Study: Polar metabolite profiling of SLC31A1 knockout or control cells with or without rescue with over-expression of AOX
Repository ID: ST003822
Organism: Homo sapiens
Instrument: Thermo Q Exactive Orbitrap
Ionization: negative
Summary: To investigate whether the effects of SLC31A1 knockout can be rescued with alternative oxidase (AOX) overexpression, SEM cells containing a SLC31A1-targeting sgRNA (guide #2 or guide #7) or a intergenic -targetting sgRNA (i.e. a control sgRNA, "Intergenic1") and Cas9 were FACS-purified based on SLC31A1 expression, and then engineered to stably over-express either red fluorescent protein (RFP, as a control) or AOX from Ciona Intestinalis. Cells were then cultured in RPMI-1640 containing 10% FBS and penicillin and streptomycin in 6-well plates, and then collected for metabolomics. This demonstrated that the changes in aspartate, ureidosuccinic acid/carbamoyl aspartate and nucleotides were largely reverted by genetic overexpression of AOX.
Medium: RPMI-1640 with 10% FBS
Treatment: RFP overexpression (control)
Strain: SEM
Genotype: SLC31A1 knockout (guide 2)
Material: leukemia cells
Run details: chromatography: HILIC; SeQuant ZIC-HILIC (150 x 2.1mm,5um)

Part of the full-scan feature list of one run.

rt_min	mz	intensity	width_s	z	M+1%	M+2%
11.64	397.043	8.0e4	31	-	-	-
11.66	261.073	1.1e5	11	-	-	-
11.67	217.036	5.4e5	18	-	-	-
11.67	78.959	1.1e5	11	-	-	-
11.67	216.910	9.6e4	9	-	-	-
11.67	611.112	9.3e4	23	1	19	-
11.67	467.068	9.1e4	18	-	-	-
11.67	390.037	8.6e4	21	-	-	-
11.67	304.982	7.9e4	10	-	-	-
11.67	174.041	7.4e4	20	-	-	-
11.69	312.008	2.0e5	46	-	-	-
11.69	171.067	1.2e5	69	-	-	-
11.69	306.998	9.3e4	12	-	-	-
11.69	170.995	8.4e4	15	-	-	-
11.72	122.991	6.9e5	61	-	-	-
11.72	293.052	4.5e5	21	-	-	-
11.72	308.979	3.4e5	21	1	5	-
11.72	125.024	2.4e5	26	-	-	-
11.72	347.026	2.0e5	16	1	16	-
11.72	123.009	1.9e5	51	-	-	-
11.72	118.942	1.3e5	11	-	-	-
11.72	99.020	8.5e4	15	-	-	-
11.72	194.928	8.4e4	6	-	-	-
11.72	185.119	7.6e4	8	-	-	-
11.72	159.066	7.5e4	8	-	-	-
11.72	135.945	7.3e4	20	-	-	-
11.72	140.035	7.3e4	17	-	-	-
11.72	170.010	6.8e4	8	-	-	-
11.74	512.095	1.4e5	15	-	-	-
11.74	213.982	8.3e5	24	-	-	-
11.74	513.091	4.6e5	17	1	25	-
11.74	365.037	3.4e5	17	1	14	-
11.74	443.021	3.1e5	18	1	30	-
11.74	124.017	2.9e5	15	-	-	-
11.74	211.002	1.8e5	18	-	-	-
11.74	365.073	1.3e5	74	-	-	-
11.74	350.042	1.2e5	16	-	-	-
11.74	320.063	1.1e5	20	1	29	-
11.74	166.055	9.7e4	14	-	-	-
11.74	297.047	9.5e4	49	-	-	-
11.76	351.038	5.0e5	14	1	14	-
11.76	423.024	1.4e5	3	-	-	-
11.77	108.004	9.1e5	11	-	-	-
11.77	482.962	3.0e5	15	1	15	-
11.77	233.030	1.5e5	33	-	-	-
11.77	511.075	1.5e5	17	-	-	-
11.77	78.959	1.3e5	14	-	-	-
11.77	362.052	1.2e5	23	-	-	-
11.77	504.931	1.1e5	14	-	-	-
11.77	187.098	6.7e4	6	-	-	-
11.80	87.009	7.4e5	23	-	-	-
11.80	153.990	3.7e5	14	-	-	-
11.80	215.020	1.4e5	9	-	-	-
11.80	169.014	1.2e5	11	-	-	-
11.80	172.958	1.2e5	14	-	-	-
11.80	539.985	9.4e4	12	-	-	-
11.80	463.987	7.6e4	18	1	44	-
11.80	281.016	7.0e4	6	-	-	-
11.80	553.106	6.9e4	17	1	50	-
11.82	151.994	7.6e5	9	-	-	-
11.82	244.047	4.1e5	12	-	-	-
11.82	121.041	1.1e5	49	-	-	-
11.82	142.051	8.4e4	12	-	-	-
11.82	413.095	7.8e4	14	-	-	-
11.82	297.026	6.9e4	5	-	-	-
11.85	439.054	2.9e5	12	1	20	-
11.85	212.989	1.8e5	20	-	-	-
11.85	153.987	1.7e5	9	-	-	-
11.85	164.018	1.6e5	18	-	-	-
11.85	449.094	1.1e5	6	-	-	-
11.85	379.070	8.7e4	6	-	-	-
11.85	128.007	7.2e4	6	-	-	-
11.85	157.014	7.0e4	15	-	-	-
11.87	503.982	1.1e5	17	-	-	-
11.87	136.994	1.4e6	15	-	-	-
11.87	154.004	8.1e5	15	-	-	-
11.87	135.986	7.4e5	18	-	-	-
11.87	108.992	6.4e5	17	-	-	-
11.87	75.009	6.1e5	17	-	-	-
11.87	153.946	3.2e5	15	-	-	-
11.87	139.994	3.0e5	14	-	-	-
11.87	168.984	2.4e5	18	-	-	-
11.87	423.079	2.3e5	61	-	-	-
11.87	290.968	1.6e5	11	-	-	-
11.87	419.085	1.3e5	8	-	-	-
11.87	124.998	1.3e5	8	-	-	-
11.87	221.030	1.0e5	5	-	-	-
11.87	372.972	6.8e4	6	-	-	-
11.90	197.994	1.1e6	20	-	-	-
11.90	198.986	1.0e6	17	-	-	-
11.90	110.991	8.7e5	17	-	-	-
11.90	125.007	5.9e5	20	-	-	-
11.90	198.060	5.8e5	12	-	-	-
11.90	138.986	3.2e5	17	-	-	-
11.90	219.969	2.6e5	23	-	-	-
11.90	96.004	1.9e5	17	-	-	-
11.90	161.036	1.6e5	29	-	-	-
11.90	197.957	1.5e5	6	-	-	-
11.90	229.036	1.0e5	6	-	-	-
11.90	138.002	9.5e4	38	-	-	-
11.90	269.015	8.1e4	6	-	-	-
11.90	280.983	7.6e4	5	-	-	-
11.90	288.918	7.4e4	5	-	-	-
11.90	494.085	7.3e4	8	-	-	-
11.90	477.090	7.1e4	5	-	-	-
11.92	107.999	6.5e5	17	-	-	-
11.92	76.970	4.2e5	394	-	-	-
11.92	107.991	3.7e5	18	-	-	-
11.92	449.076	2.9e5	23	1	25	-
11.92	351.058	2.7e5	8	-	-	-
11.92	220.940	2.4e5	6	-	-	-
11.92	395.084	2.4e5	43	-	-	-
11.92	294.994	2.0e5	3	-	-	-
11.92	458.903	1.9e5	5	-	-	-
11.92	167.989	1.7e5	11	-	-	-
11.92	309.965	1.6e5	9	-	-	-
11.92	110.000	1.3e5	15	-	-	-
11.92	190.036	1.3e5	6	-	-	-
11.92	375.058	1.2e5	37	1	10	-
11.92	497.078	1.1e5	12	-	-	-
11.92	123.986	1.0e5	12	-	-	-
11.92	391.089	9.7e4	11	-	-	-
11.92	230.986	9.5e4	5	-	-	-
11.92	245.050	8.6e4	3	-	-	-
11.92	493.084	8.5e4	14	-	-	-
11.92	407.028	8.0e4	5	-	-	-
11.92	310.989	7.7e4	11	-	-	-
11.92	448.078	7.6e4	24	-	-	-
11.92	418.963	7.2e4	15	-	-	-
11.92	353.073	6.8e4	5	-	-	-
11.94	423.023	1.7e5	5	-	-	-
11.94	257.982	1.4e5	3	-	-	-
11.95	207.015	1.4e6	15	-	-	-
11.95	124.994	4.0e5	20	-	-	-
11.95	98.490	2.4e5	15	-	-	-
11.95	193.024	1.7e5	14	-	-	-
11.95	119.035	1.5e5	71	-	-	-
11.95	118.030	1.2e5	8	-	-	-
11.95	422.066	1.0e5	16	-	-	-
11.95	256.046	6.8e4	5	-	-	-
11.97	359.026	5.2e5	17	-	-	-
11.97	338.990	4.5e5	14	1	4	-
11.97	154.994	2.6e5	17	-	-	-
11.97	153.987	2.1e5	6	-	-	-
11.97	390.982	1.7e5	26	-	-	-
11.97	185.112	1.1e5	353	-	-	-
11.97	300.036	1.1e5	6	-	-	-
12.00	453.089	8.6e5	41	1	16	-
12.00	247.010	5.9e5	9	-	-	-
12.00	421.063	4.9e5	19	-	-	-
12.00	321.047	3.9e5	25	-	-	-
12.00	469.084	2.4e5	23	1	20	-
12.00	318.047	2.3e5	35	-	-	-
12.00	154.007	2.3e5	9	-	-	-
12.00	229.977	2.2e5	3	-	-	-
12.00	185.009	2.1e5	15	-	-	-
12.00	357.047	1.9e5	13	-	-	-
12.00	201.041	1.7e5	15	-	-	-
12.00	583.117	1.6e5	20	-	-	-
12.00	495.080	1.2e5	16	-	-	-
12.00	126.986	1.1e5	20	-	-	-
12.00	127.999	1.1e5	57	-	-	-
12.00	185.082	8.8e4	51	-	-	-
12.00	408.059	7.6e4	6	-	-	-
12.00	153.978	7.5e4	9	-	-	-
12.00	169.008	7.3e4	91	-	-	-
12.00	236.998	7.2e4	20	-	-	-
12.02	604.071	2.1e5	9	1	21	-
12.02	491.105	1.0e5	42	1	13	-
12.02	123.056	1.0e5	12	-	-	-
12.05	379.033	3.1e5	3	-	-	-
12.05	135.057	1.7e5	8	-	-	-
12.05	171.139	1.7e5	426	-	-	-
12.05	146.046	1.7e5	21	-	-	-
12.05	177.029	1.6e5	12	-	-	-
12.05	171.030	1.4e5	25	-	-	-
12.05	121.041	1.2e5	350	-	-	-
12.05	182.994	1.2e5	8	-	-	-
12.05	274.057	8.6e4	12	-	-	-
12.05	152.036	8.1e4	8	-	-	-
12.08	128.035	9.5e5	32	-	-	-
12.08	226.018	5.0e5	59	-	-	-
12.08	154.005	2.9e5	6	-	-	-
12.08	154.048	1.8e5	9	-	-	-
12.08	171.103	1.6e5	57	-	-	-
12.08	229.959	1.6e5	9	-	-	-
12.08	481.978	1.4e5	13	-	-	-
12.08	161.036	1.3e5	23	-	-	-
12.08	124.017	9.6e4	9	-	-	-
12.08	157.014	9.6e4	32	-	-	-
12.08	157.051	7.3e4	14	-	-	-
12.08	483.080	7.2e4	14	-	-	-
12.08	149.046	7.1e4	8	-	-	-
12.10	96.970	7.2e5	136	-	-	-
12.10	87.009	6.8e5	23	-	-	-
12.10	91.022	5.6e5	382	-	-	-
12.10	212.003	5.2e5	106	-	-	-
12.10	143.108	2.7e5	526	-	-	-
12.10	248.974	2.0e5	24	-	-	-
12.10	199.171	1.5e5	428	-	-	-
